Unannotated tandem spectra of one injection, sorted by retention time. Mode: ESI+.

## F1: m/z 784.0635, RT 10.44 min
784.073 100
780.987 11
124.086 11
782.057 10
782.283 10
558.268 9
768.523 9
704.014 9
235.158 9
773.096 9
357.899 8
291.165 8
681.802 8
726.163 8

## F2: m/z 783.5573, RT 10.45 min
783.567 100
779.539 9
781.539 9
782.022 9
760.525 7
390.300 6
781.891 6
679.460 6
780.511 6
702.535 6
666.772 5
311.150 5
695.285 5
101.097 5

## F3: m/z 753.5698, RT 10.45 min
753.566 100
751.086 10
751.388 10
703.050 9
327.789 9
632.942 9
741.598 9
751.459 8
256.996 8
333.154 7
579.347 7
751.167 7
88.042 7
206.901 7

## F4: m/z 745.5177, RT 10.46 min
745.510 100
743.845 51
525.338 47
344.868 44
215.153 43
548.272 42
573.516 41
737.498 41
252.824 39
516.349 38
530.287 38
237.140 37
306.212 37
349.160 37

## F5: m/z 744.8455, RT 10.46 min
744.843 100
741.563 15
109.083 14
247.829 14
369.756 14
673.343 13
588.307 13
367.170 13
473.990 13
278.935 12
741.370 12
742.040 12
563.377 12
211.099 11

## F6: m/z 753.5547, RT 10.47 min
753.557 100
409.754 13
380.242 11
751.539 10
751.598 10
722.017 9
523.232 9
592.361 8
186.119 8
247.832 8
750.736 8
281.857 8
518.348 8
467.305 7

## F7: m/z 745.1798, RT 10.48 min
745.177 100
743.362 11
743.000 11
743.068 10
356.287 9
217.099 8
577.012 8
380.266 7
353.897 7
729.986 7
743.191 6
264.949 6
700.184 6
718.791 6

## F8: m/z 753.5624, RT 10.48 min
753.565 100
751.488 18
751.007 15
117.087 13
751.555 13
640.419 12
258.176 12
397.062 9
744.855 9
186.123 9
641.448 9
749.905 8
356.797 8
577.403 8
